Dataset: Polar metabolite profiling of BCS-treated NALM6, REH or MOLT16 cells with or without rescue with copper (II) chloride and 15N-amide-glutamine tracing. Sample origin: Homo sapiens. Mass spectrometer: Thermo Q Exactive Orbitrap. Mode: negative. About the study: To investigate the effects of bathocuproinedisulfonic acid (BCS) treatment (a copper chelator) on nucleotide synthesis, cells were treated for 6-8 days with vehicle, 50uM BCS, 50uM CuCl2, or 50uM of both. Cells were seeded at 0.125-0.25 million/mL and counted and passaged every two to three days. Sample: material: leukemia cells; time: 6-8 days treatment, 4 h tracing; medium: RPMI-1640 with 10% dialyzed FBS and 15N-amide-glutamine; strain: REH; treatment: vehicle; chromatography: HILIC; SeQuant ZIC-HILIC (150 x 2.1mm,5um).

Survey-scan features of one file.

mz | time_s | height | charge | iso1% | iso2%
163.053 | 191 | 6.4e5 | - | - | -
287.998 | 191 | 3.2e5 | 1 | 16 | -
185.113 | 191 | 1.7e5 | - | - | -
150.003 | 192 | 2.6e6 | - | - | -
220.020 | 192 | 7.7e5 | - | - | -
378.989 | 194 | 2.5e6 | 1 | 14 | 2
490.882 | 194 | 1.6e6 | - | - | -
383.966 | 194 | 9.2e5 | 1 | 13 | -
193.063 | 194 | 7.1e5 | - | - | -
564.004 | 194 | 6.7e5 | 1 | 25 | 8
131.038 | 194 | 4.9e5 | - | - | -
442.933 | 194 | 4.1e5 | - | - | -
492.878 | 194 | 4.0e5 | 1 | 15 | -
171.069 | 194 | 3.5e5 | - | - | -
162.069 | 194 | 2.9e5 | - | - | -
157.053 | 194 | 2.7e5 | - | - | -
545.046 | 194 | 2.7e5 | 1 | 12 | -
454.970 | 194 | 2.4e5 | - | - | -
168.999 | 194 | 2.3e5 | - | - | -
146.038 | 194 | 1.7e5 | - | - | -
212.058 | 194 | 1.7e5 | - | - | -
146.074 | 194 | 1.7e5 | - | - | -
120.022 | 194 | 1.7e5 | - | - | -
107.038 | 195 | 8.3e5 | - | - | -
121.054 | 195 | 5.3e5 | - | - | -
175.064 | 195 | 3.7e5 | - | - | -
159.069 | 195 | 2.6e5 | - | - | -
107.026 | 195 | 2.3e5 | - | - | -
189.080 | 195 | 2.3e5 | - | - | -
108.022 | 195 | 2.2e5 | - | - | -
138.069 | 195 | 2.0e5 | - | - | -
164.048 | 195 | 1.9e5 | - | - | -
140.048 | 195 | 1.8e5 | - | - | -
89.025 | 198 | 1.4e6 | - | - | -
117.021 | 198 | 1.2e6 | - | - | -
135.032 | 198 | 1.0e6 | - | - | -
186.006 | 198 | 6.0e5 | - | - | -
87.045 | 198 | 2.5e5 | - | - | -
123.010 | 200 | 1.1e6 | - | - | -
161.011 | 200 | 7.5e5 | - | - | -
88.988 | 200 | 2.1e5 | - | - | -
286.057 | 203 | 4.3e5 | 1 | 5 | -
106.997 | 203 | 2.9e5 | - | - | -
522.855 | 203 | 2.7e5 | - | - | -
219.176 | 203 | 2.4e5 | - | - | -
94.996 | 203 | 2.1e5 | - | - | -
806.593 | 203 | 1.9e5 | - | - | -
291.983 | 203 | 1.8e5 | - | - | -
213.079 | 203 | 1.8e5 | - | - | -
431.933 | 203 | 1.7e5 | - | - | -
184.970 | 203 | 1.7e5 | - | - | -
123.010 | 206 | 2.5e6 | - | - | -
290.980 | 206 | 1.3e6 | - | - | -
260.923 | 206 | 8.7e5 | - | - | -
154.016 | 206 | 6.6e5 | - | - | -
337.981 | 206 | 1.8e5 | - | - | -
153.961 | 206 | 1.8e5 | - | - | -
854.883 | 207 | 2.3e6 | 1 | 46 | 35
175.026 | 207 | 2.1e6 | 1 | 10 | -
426.907 | 207 | 1.6e6 | - | - | -
211.074 | 207 | 7.7e5 | - | - | -
886.855 | 207 | 7.3e5 | - | - | -
220.020 | 207 | 6.6e5 | - | - | -
462.901 | 207 | 6.5e5 | - | - | -
275.988 | 207 | 6.5e5 | - | - | -
152.000 | 207 | 6.3e5 | - | - | -
552.937 | 207 | 6.3e5 | - | - | -
646.986 | 207 | 6.2e5 | - | - | -
512.062 | 207 | 5.0e5 | - | - | -
430.940 | 207 | 5.0e5 | - | - | -
85.030 | 207 | 4.8e5 | - | - | -
876.864 | 207 | 4.5e5 | - | - | -
153.990 | 207 | 4.0e5 | - | - | -
256.047 | 207 | 4.0e5 | - | - | -
392.986 | 207 | 3.8e5 | - | - | -
171.989 | 207 | 3.8e5 | - | - | -
448.920 | 207 | 3.6e5 | - | - | -
184.953 | 207 | 3.5e5 | - | - | -
152.984 | 207 | 3.4e5 | - | - | -
413.960 | 207 | 3.3e5 | - | - | -
491.885 | 207 | 3.1e5 | - | - | -
184.971 | 207 | 2.9e5 | - | - | -
370.036 | 207 | 2.7e5 | - | - | -
183.985 | 207 | 2.2e5 | - | - | -
263.955 | 207 | 2.2e5 | - | - | -
179.992 | 207 | 2.2e5 | - | - | -
172.955 | 207 | 2.2e5 | - | - | -
92.998 | 207 | 2.2e5 | - | - | -
399.944 | 207 | 2.0e5 | - | - | -
187.949 | 207 | 2.0e5 | - | - | -
173.010 | 207 | 1.9e5 | - | - | -
96.999 | 207 | 1.9e5 | - | - | -
444.098 | 207 | 1.9e5 | - | - | -
154.998 | 207 | 1.9e5 | - | - | -
370.930 | 207 | 1.7e5 | - | - | -
382.984 | 208 | 3.2e5 | - | - | -
163.064 | 210 | 5.3e5 | - | - | -
71.014 | 210 | 4.9e5 | - | - | -
426.899 | 210 | 4.1e5 | - | - | -
426.705 | 210 | 2.6e5 | - | - | -
